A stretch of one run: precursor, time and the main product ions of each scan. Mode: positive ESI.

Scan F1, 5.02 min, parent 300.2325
158.058 Th, 2
159.069 Th, 32
160.073 Th, 2
168.081 Th, 2
172.076 Th, 20
173.082 Th, 4
184.076 Th, 15
185.083 Th, 11
186.091 Th, 7
198.090 Th, 2
298.218 Th, 46
300.235 Th, 100

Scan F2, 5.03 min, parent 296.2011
158.068 Th, 7
159.069 Th, 40
160.073 Th, 6
168.082 Th, 10
172.078 Th, 22
173.077 Th, 6
183.064 Th, 10
184.077 Th, 100
185.084 Th, 69
186.088 Th, 17
198.094 Th, 7
200.108 Th, 4
296.200 Th, 7

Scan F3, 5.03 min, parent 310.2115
143.092 Th, 8
158.058 Th, 14
159.068 Th, 100
172.076 Th, 72
173.079 Th, 16
175.061 Th, 24
184.074 Th, 17
185.084 Th, 10
186.090 Th, 27
196.068 Th, 8
198.092 Th, 15
200.096 Th, 7
210.093 Th, 16
212.104 Th, 7
226.113 Th, 7
227.098 Th, 14
243.154 Th, 8
245.106 Th, 11

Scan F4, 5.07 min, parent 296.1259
159.068 Th, 28
165.114 Th, 4
168.086 Th, 10
172.075 Th, 16
173.079 Th, 9
184.077 Th, 100
185.084 Th, 41
186.086 Th, 7
187.096 Th, 7
198.095 Th, 7
199.105 Th, 6
214.119 Th, 6

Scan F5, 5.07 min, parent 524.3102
95.050 Th, 8
98.974 Th, 7
153.128 Th, 17
171.142 Th, 15
193.119 Th, 7
202.111 Th, 6
203.091 Th, 8
211.130 Th, 48
221.105 Th, 7
245.116 Th, 8
280.135 Th, 7
282.272 Th, 5
305.121 Th, 9
319.128 Th, 5
357.186 Th, 71
365.191 Th, 5
381.259 Th, 100
383.117 Th, 5

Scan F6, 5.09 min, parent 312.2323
146.061 Th, 13
147.066 Th, 6
158.062 Th, 7
159.068 Th, 66
160.072 Th, 14
172.076 Th, 62
173.082 Th, 8
174.055 Th, 11
175.063 Th, 35
184.074 Th, 21
185.078 Th, 8
186.089 Th, 9
188.071 Th, 13
196.076 Th, 6
198.093 Th, 25
245.105 Th, 7
310.217 Th, 36
312.232 Th, 100

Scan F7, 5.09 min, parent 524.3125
98.974 Th, 7
111.079 Th, 6
153.123 Th, 7
169.048 Th, 14
171.139 Th, 9
183.104 Th, 6
187.058 Th, 10
193.151 Th, 6
201.016 Th, 6
211.129 Th, 92
212.137 Th, 9
229.139 Th, 10
305.126 Th, 7
316.220 Th, 8
357.186 Th, 65
381.259 Th, 100
403.173 Th, 6
476.457 Th, 9

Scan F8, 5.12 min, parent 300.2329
159.068 Th, 30
168.080 Th, 5
172.077 Th, 23
173.083 Th, 4
184.077 Th, 37
185.083 Th, 17
186.091 Th, 7
198.091 Th, 5
298.218 Th, 77
300.234 Th, 100

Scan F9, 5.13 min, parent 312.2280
146.060 Th, 25
158.059 Th, 21
159.068 Th, 38
160.074 Th, 12
162.057 Th, 14
172.077 Th, 13
174.054 Th, 35
175.063 Th, 100
176.067 Th, 18
183.065 Th, 14
184.077 Th, 31
188.072 Th, 48
198.090 Th, 66
199.090 Th, 12
202.094 Th, 12
212.105 Th, 15
263.118 Th, 13
312.227 Th, 41

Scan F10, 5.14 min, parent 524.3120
71.049 Th, 9
93.069 Th, 10
136.116 Th, 11
153.127 Th, 16
154.132 Th, 14
169.051 Th, 20
189.151 Th, 15
211.133 Th, 97
235.063 Th, 11
258.149 Th, 14
263.119 Th, 12
271.119 Th, 12
296.268 Th, 9
301.165 Th, 11
357.191 Th, 100
358.198 Th, 18
381.261 Th, 100
433.241 Th, 12

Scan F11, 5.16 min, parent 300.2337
159.069 Th, 33
160.073 Th, 3
172.077 Th, 16
173.082 Th, 4
184.076 Th, 11
185.083 Th, 6
186.089 Th, 3
298.218 Th, 20
300.235 Th, 100

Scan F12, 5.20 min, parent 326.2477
158.059 Th, 4
159.070 Th, 19
160.074 Th, 7
168.084 Th, 2
170.831 Th, 2
172.075 Th, 32
173.083 Th, 4
180.075 Th, 3
183.064 Th, 3
184.077 Th, 10
186.090 Th, 6
198.092 Th, 21
199.096 Th, 7
200.103 Th, 3
211.101 Th, 2
226.119 Th, 2
324.234 Th, 32
326.247 Th, 100

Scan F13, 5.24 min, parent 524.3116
107.085 Th, 7
159.000 Th, 8
169.043 Th, 5
171.130 Th, 23
187.054 Th, 11
209.076 Th, 5
211.131 Th, 64
228.108 Th, 5
245.106 Th, 5
262.127 Th, 5
263.139 Th, 5
287.117 Th, 6
316.220 Th, 5
317.139 Th, 5
357.189 Th, 49
358.185 Th, 6
373.145 Th, 5
381.260 Th, 100

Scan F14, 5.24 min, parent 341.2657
158.060 Th, 28
159.070 Th, 100
162.055 Th, 19
172.076 Th, 90
173.070 Th, 15
175.063 Th, 29
176.075 Th, 23
184.074 Th, 17
185.079 Th, 16
186.085 Th, 14
188.068 Th, 20
197.087 Th, 25
202.104 Th, 14
228.134 Th, 22
244.139 Th, 13
268.172 Th, 13
324.238 Th, 23
325.220 Th, 14

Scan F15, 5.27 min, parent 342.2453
130.062 Th, 9
144.039 Th, 9
158.058 Th, 11
159.065 Th, 13
162.057 Th, 14
172.079 Th, 31
174.058 Th, 9
175.061 Th, 13
176.074 Th, 9
184.076 Th, 14
187.100 Th, 10
196.077 Th, 11
197.079 Th, 11
198.095 Th, 22
200.116 Th, 9
298.213 Th, 9
340.234 Th, 19
342.243 Th, 100

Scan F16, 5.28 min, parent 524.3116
153.126 Th, 12
154.142 Th, 4
169.043 Th, 14
171.143 Th, 6
187.053 Th, 9
196.086 Th, 5
211.130 Th, 59
259.297 Th, 4
263.043 Th, 7
287.119 Th, 4
305.130 Th, 7
316.232 Th, 5
323.138 Th, 4
357.189 Th, 81
381.262 Th, 100
382.249 Th, 8
433.265 Th, 7

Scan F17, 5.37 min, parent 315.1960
86.094 Th, 13
119.078 Th, 12
128.046 Th, 10
146.059 Th, 38
146.119 Th, 11
147.077 Th, 13
159.068 Th, 35
160.078 Th, 11
174.057 Th, 18
175.064 Th, 100
186.063 Th, 43
188.069 Th, 63
189.077 Th, 23
198.090 Th, 16
201.070 Th, 10
209.084 Th, 10
229.090 Th, 12
312.231 Th, 17

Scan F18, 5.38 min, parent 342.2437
158.073 Th, 6
159.069 Th, 41
160.070 Th, 8
162.049 Th, 12
172.080 Th, 29
173.079 Th, 6
184.073 Th, 13
190.037 Th, 7
198.095 Th, 7
199.101 Th, 6
200.122 Th, 8
214.119 Th, 6
228.143 Th, 6
230.119 Th, 8
254.250 Th, 6
296.300 Th, 6
299.181 Th, 7
342.242 Th, 100

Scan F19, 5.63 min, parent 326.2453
94.071 Th, 6
147.022 Th, 10
158.057 Th, 9
159.065 Th, 11
160.072 Th, 10
172.072 Th, 30
184.072 Th, 39
185.085 Th, 17
186.095 Th, 13
190.028 Th, 7
198.086 Th, 7
199.024 Th, 8
199.096 Th, 6
210.100 Th, 8
227.098 Th, 7
245.100 Th, 8
273.138 Th, 7
326.246 Th, 100

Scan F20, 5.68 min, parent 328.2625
94.065 Th, 3
129.051 Th, 3
159.069 Th, 26
172.076 Th, 9
173.077 Th, 4
175.069 Th, 5
184.074 Th, 15
185.085 Th, 5
186.096 Th, 5
199.087 Th, 4
214.112 Th, 4
217.086 Th, 4
240.260 Th, 3
245.096 Th, 6
251.100 Th, 5
300.208 Th, 3
326.246 Th, 43
328.264 Th, 100

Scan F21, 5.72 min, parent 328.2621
101.052 Th, 3
137.012 Th, 3
159.066 Th, 18
160.067 Th, 3
161.085 Th, 3
172.073 Th, 25
173.079 Th, 8
184.073 Th, 17
185.089 Th, 9
199.087 Th, 4
235.082 Th, 3
245.106 Th, 3
255.126 Th, 3
273.128 Th, 4
285.215 Th, 4
298.213 Th, 3
326.248 Th, 56
328.261 Th, 100

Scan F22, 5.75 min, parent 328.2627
130.067 Th, 2
159.067 Th, 18
160.072 Th, 4
168.084 Th, 3
172.075 Th, 10
184.074 Th, 13
185.081 Th, 5
186.091 Th, 6
198.090 Th, 6
203.019 Th, 2
212.119 Th, 2
264.123 Th, 1
273.135 Th, 3
326.249 Th, 36
328.263 Th, 100

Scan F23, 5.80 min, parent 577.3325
104.992 Th, 11
115.072 Th, 15
120.992 Th, 11
149.023 Th, 11
150.099 Th, 8
163.065 Th, 9
175.081 Th, 17
215.091 Th, 9
233.090 Th, 6
234.116 Th, 12
261.137 Th, 14
352.203 Th, 17
379.165 Th, 100
379.366 Th, 9
380.193 Th, 7
407.203 Th, 32
574.283 Th, 9

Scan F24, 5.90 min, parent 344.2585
122.067 Th, 5
158.065 Th, 8
159.069 Th, 19
163.057 Th, 7
173.079 Th, 9
175.082 Th, 9
176.077 Th, 6
186.103 Th, 6
214.119 Th, 6
264.236 Th, 12
282.187 Th, 5
284.203 Th, 5
326.247 Th, 9
342.235 Th, 12
344.254 Th, 100

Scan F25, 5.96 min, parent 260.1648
105.044 Th, 3
118.065 Th, 4
126.859 Th, 4
146.060 Th, 12
147.066 Th, 11
148.075 Th, 4
161.133 Th, 5
172.074 Th, 5
175.065 Th, 63
176.069 Th, 3
183.064 Th, 4
186.055 Th, 20
187.070 Th, 3
188.070 Th, 20
189.072 Th, 4
258.150 Th, 17
258.292 Th, 4
260.162 Th, 100

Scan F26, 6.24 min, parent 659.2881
120.971 Th, 3
143.107 Th, 4
288.215 Th, 3
391.169 Th, 8
394.086 Th, 4
410.178 Th, 3
526.193 Th, 3
622.038 Th, 5
657.438 Th, 2
659.290 Th, 100

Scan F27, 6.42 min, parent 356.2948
159.068 Th, 18
173.087 Th, 5
182.099 Th, 7
186.094 Th, 5
231.207 Th, 6
257.114 Th, 6
354.279 Th, 8
356.290 Th, 100

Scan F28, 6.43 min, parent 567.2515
123.118 Th, 21
265.248 Th, 14
266.067 Th, 9
286.177 Th, 14
294.063 Th, 100
295.064 Th, 43
311.299 Th, 18
313.268 Th, 12
368.354 Th, 51
369.344 Th, 19
370.374 Th, 9
375.247 Th, 10
408.089 Th, 9
408.888 Th, 14
424.698 Th, 15
486.330 Th, 13
523.257 Th, 11
567.259 Th, 30

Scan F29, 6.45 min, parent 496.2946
139.064 Th, 6
179.066 Th, 6
195.096 Th, 12
267.030 Th, 6
302.220 Th, 6
353.267 Th, 9
376.285 Th, 6
381.222 Th, 6
399.303 Th, 7
437.335 Th, 6
478.378 Th, 6
481.464 Th, 6
496.292 Th, 100

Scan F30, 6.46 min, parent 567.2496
97.099 Th, 9
102.092 Th, 16
151.146 Th, 9
177.161 Th, 22
248.249 Th, 8
265.044 Th, 9
267.254 Th, 11
294.061 Th, 100
295.062 Th, 22
311.292 Th, 40
312.073 Th, 10
354.334 Th, 15
368.350 Th, 79
369.357 Th, 12
394.353 Th, 9
523.228 Th, 11
563.396 Th, 8
567.254 Th, 11

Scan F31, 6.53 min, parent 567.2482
81.071 Th, 13
95.082 Th, 10
97.100 Th, 8
102.093 Th, 10
111.120 Th, 8
123.117 Th, 20
157.097 Th, 8
195.168 Th, 10
265.254 Th, 36
284.172 Th, 8
284.294 Th, 14
294.066 Th, 16
299.215 Th, 8
311.290 Th, 35
368.355 Th, 100
395.214 Th, 9
496.286 Th, 9
567.248 Th, 15

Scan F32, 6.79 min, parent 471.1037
102.095 Th, 10
116.053 Th, 41
172.112 Th, 100
173.121 Th, 7
174.112 Th, 6
284.031 Th, 6
286.031 Th, 10
288.029 Th, 7
311.293 Th, 66
312.296 Th, 18
313.291 Th, 11
328.331 Th, 13
329.320 Th, 6
368.356 Th, 58
369.361 Th, 22
468.450 Th, 28
469.446 Th, 24
471.107 Th, 14

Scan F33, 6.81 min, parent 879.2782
116.054 Th, 9
172.117 Th, 19
286.040 Th, 6
288.193 Th, 4
471.103 Th, 100
472.104 Th, 29
473.101 Th, 36
474.090 Th, 8
475.248 Th, 4

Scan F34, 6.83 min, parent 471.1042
102.093 Th, 9
116.053 Th, 15
125.092 Th, 9
172.115 Th, 67
173.125 Th, 12
288.031 Th, 15
311.298 Th, 27
312.302 Th, 24
328.326 Th, 22
368.353 Th, 100
369.358 Th, 24
370.338 Th, 10
385.279 Th, 10
412.373 Th, 15
452.434 Th, 8
468.440 Th, 16
469.450 Th, 29
471.101 Th, 10

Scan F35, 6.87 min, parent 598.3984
122.920 Th, 8
212.110 Th, 14
219.063 Th, 9
274.140 Th, 10
284.279 Th, 7
286.195 Th, 9
288.204 Th, 16
312.204 Th, 9
326.091 Th, 7
332.219 Th, 8
346.995 Th, 7
377.193 Th, 10
411.212 Th, 9
441.318 Th, 9
537.306 Th, 8
573.122 Th, 8
596.302 Th, 19
598.398 Th, 100

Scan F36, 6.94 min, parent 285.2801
146.057 Th, 17
147.067 Th, 12
174.052 Th, 14
175.062 Th, 55
176.072 Th, 6
184.077 Th, 5
186.056 Th, 100
187.054 Th, 18
188.075 Th, 14
189.075 Th, 5
198.085 Th, 8
200.072 Th, 16
201.080 Th, 14
202.081 Th, 6
214.092 Th, 10

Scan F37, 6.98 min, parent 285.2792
129.051 Th, 5
132.073 Th, 5
146.059 Th, 15
147.068 Th, 11
159.066 Th, 9
174.056 Th, 8
175.062 Th, 71
176.068 Th, 8
186.055 Th, 100
187.059 Th, 8
188.071 Th, 34
189.076 Th, 8
198.099 Th, 5
200.075 Th, 12
201.077 Th, 13
202.087 Th, 15
226.119 Th, 5
240.171 Th, 8

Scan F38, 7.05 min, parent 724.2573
359.052 Th, 4
627.172 Th, 9
667.209 Th, 10
668.201 Th, 4
683.238 Th, 100
684.237 Th, 24
685.236 Th, 32
685.441 Th, 62
686.235 Th, 9
686.441 Th, 23

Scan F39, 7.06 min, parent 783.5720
122.096 Th, 7
260.161 Th, 6
393.301 Th, 100
394.300 Th, 21
395.309 Th, 5
411.345 Th, 4
413.268 Th, 55
414.273 Th, 28
415.271 Th, 4

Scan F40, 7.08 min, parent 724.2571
667.198 Th, 6
683.236 Th, 30
684.239 Th, 12
685.231 Th, 14
685.440 Th, 100
686.440 Th, 36

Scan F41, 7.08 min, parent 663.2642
55.039 Th, 9
136.074 Th, 15
202.112 Th, 10
274.175 Th, 9
284.172 Th, 11
307.102 Th, 10
327.080 Th, 10
383.145 Th, 47
384.137 Th, 12
439.208 Th, 48
440.208 Th, 28
495.266 Th, 100
496.269 Th, 34
497.276 Th, 17
537.396 Th, 11
551.332 Th, 75
552.318 Th, 14
607.393 Th, 52

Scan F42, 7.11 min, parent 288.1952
146.060 Th, 7
147.065 Th, 7
156.092 Th, 6
159.060 Th, 5
162.056 Th, 5
172.073 Th, 14
175.061 Th, 92
176.065 Th, 11
184.073 Th, 4
186.054 Th, 61
187.054 Th, 14
188.068 Th, 10
189.062 Th, 6
201.079 Th, 6
227.126 Th, 4
286.178 Th, 54
286.334 Th, 6
288.193 Th, 100

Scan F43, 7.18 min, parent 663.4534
307.103 Th, 6
327.079 Th, 19
363.174 Th, 7
383.144 Th, 43
384.148 Th, 6
439.204 Th, 49
440.201 Th, 10
495.270 Th, 100
496.276 Th, 22
551.332 Th, 70
552.334 Th, 39
607.395 Th, 22
608.394 Th, 9

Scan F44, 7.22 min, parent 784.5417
118.072 Th, 9
118.127 Th, 12
122.096 Th, 100
123.101 Th, 25
124.083 Th, 12
363.257 Th, 8
495.269 Th, 14
496.270 Th, 4
551.328 Th, 14
780.696 Th, 7

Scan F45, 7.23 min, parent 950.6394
286.181 Th, 100
287.185 Th, 13
288.196 Th, 98
289.200 Th, 16

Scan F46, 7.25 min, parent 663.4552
307.108 Th, 7
327.074 Th, 10
383.140 Th, 38
384.142 Th, 5
439.201 Th, 46
440.203 Th, 13
495.260 Th, 100
496.264 Th, 25
551.324 Th, 76
552.331 Th, 24
607.382 Th, 31
608.391 Th, 10

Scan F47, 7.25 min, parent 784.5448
118.122 Th, 8
119.126 Th, 7
122.025 Th, 8
122.097 Th, 100
123.104 Th, 18
124.088 Th, 6
126.084 Th, 9
433.450 Th, 5
495.309 Th, 6
551.317 Th, 7
607.383 Th, 11
751.636 Th, 8
781.531 Th, 6

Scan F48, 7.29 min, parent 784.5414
107.072 Th, 11
122.098 Th, 100
123.101 Th, 28
124.088 Th, 23
219.176 Th, 6
307.194 Th, 5
439.203 Th, 6
455.271 Th, 6
495.259 Th, 9
496.276 Th, 5
663.474 Th, 7

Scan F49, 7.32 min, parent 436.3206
364.242 Th, 4
380.252 Th, 10
381.270 Th, 8
406.276 Th, 4
407.279 Th, 3
420.283 Th, 3
421.303 Th, 3
433.174 Th, 4
436.318 Th, 100

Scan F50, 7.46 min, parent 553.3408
260.164 Th, 5
441.213 Th, 18
442.206 Th, 4
497.276 Th, 100
498.287 Th, 24
550.627 Th, 21
551.448 Th, 6
551.635 Th, 15

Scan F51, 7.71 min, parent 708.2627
299.028 Th, 8
317.036 Th, 5
333.059 Th, 5
383.089 Th, 7
399.085 Th, 5
415.112 Th, 5
433.115 Th, 10
651.211 Th, 8
653.203 Th, 4
667.237 Th, 100
668.236 Th, 23
669.232 Th, 42
670.235 Th, 7
671.219 Th, 4

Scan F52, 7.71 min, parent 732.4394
258.152 Th, 19
288.203 Th, 6
370.102 Th, 7
403.194 Th, 7
418.990 Th, 5
426.184 Th, 12
452.837 Th, 5
470.204 Th, 7
471.212 Th, 7
508.254 Th, 7
510.275 Th, 9
526.268 Th, 49
527.271 Th, 23
528.270 Th, 8
574.281 Th, 6
676.371 Th, 15
677.357 Th, 7
732.439 Th, 100

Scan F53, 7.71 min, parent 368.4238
158.089 Th, 5
169.143 Th, 3
184.074 Th, 3
256.272 Th, 7
312.330 Th, 9
366.215 Th, 3
368.422 Th, 100

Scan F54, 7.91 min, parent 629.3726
95.088 Th, 6
145.104 Th, 5
174.054 Th, 4
226.964 Th, 4
260.160 Th, 5
275.165 Th, 5
322.876 Th, 5
371.223 Th, 5
415.438 Th, 4
423.322 Th, 4
471.367 Th, 4
483.315 Th, 5
587.496 Th, 4
588.423 Th, 4
629.373 Th, 100

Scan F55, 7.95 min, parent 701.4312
158.962 Th, 3
226.956 Th, 3
240.963 Th, 3
260.160 Th, 3
301.215 Th, 3
362.930 Th, 2
400.147 Th, 2
402.138 Th, 2
406.342 Th, 2
439.353 Th, 3
459.410 Th, 3
556.852 Th, 3
588.361 Th, 3
589.289 Th, 3
603.845 Th, 2
624.395 Th, 2
699.426 Th, 2
701.435 Th, 100

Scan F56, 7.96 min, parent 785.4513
108.084 Th, 7
122.095 Th, 17
158.973 Th, 7
213.151 Th, 8
226.945 Th, 8
243.940 Th, 12
260.171 Th, 15
261.189 Th, 8
281.246 Th, 6
304.220 Th, 9
420.847 Th, 6
469.970 Th, 6
550.343 Th, 8
571.522 Th, 6
701.413 Th, 7
782.910 Th, 6
783.659 Th, 5
785.456 Th, 100

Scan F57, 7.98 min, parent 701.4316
125.935 Th, 5
158.956 Th, 10
194.190 Th, 6
215.091 Th, 4
226.225 Th, 4
226.950 Th, 22
244.150 Th, 14
258.200 Th, 5
260.180 Th, 6
262.158 Th, 6
294.946 Th, 5
362.930 Th, 7
521.265 Th, 4
543.307 Th, 4
589.301 Th, 5
633.510 Th, 4
698.546 Th, 4
701.429 Th, 100

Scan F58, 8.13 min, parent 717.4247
90.975 Th, 7
151.110 Th, 12
165.089 Th, 6
216.916 Th, 6
226.953 Th, 6
242.924 Th, 9
243.137 Th, 5
257.236 Th, 7
260.165 Th, 9
286.194 Th, 6
310.172 Th, 5
406.172 Th, 7
437.201 Th, 7
459.359 Th, 6
496.360 Th, 5
497.271 Th, 100
498.283 Th, 23
717.430 Th, 5

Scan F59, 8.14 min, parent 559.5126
108.986 Th, 8
222.976 Th, 9
226.953 Th, 22
227.962 Th, 11
236.980 Th, 11
299.136 Th, 14
302.165 Th, 9
313.256 Th, 15
385.365 Th, 8
405.401 Th, 15
411.314 Th, 8
493.383 Th, 11
517.359 Th, 10
519.362 Th, 15
521.385 Th, 16
522.455 Th, 10
522.790 Th, 14
559.515 Th, 100

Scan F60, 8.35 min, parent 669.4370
161.142 Th, 8
226.952 Th, 12
260.160 Th, 5
265.960 Th, 6
283.270 Th, 5
286.196 Th, 6
301.219 Th, 6
309.905 Th, 5
314.128 Th, 5
329.263 Th, 5
419.227 Th, 8
430.923 Th, 5
485.237 Th, 6
666.660 Th, 4
669.438 Th, 100

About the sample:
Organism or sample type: Pseudomonas aeruginosa
Instrument: microTOF LC
Extract: ethyl acetate/methanol
Strain: PA14
Genotype: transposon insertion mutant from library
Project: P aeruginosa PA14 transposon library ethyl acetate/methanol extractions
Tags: proteomics
Repository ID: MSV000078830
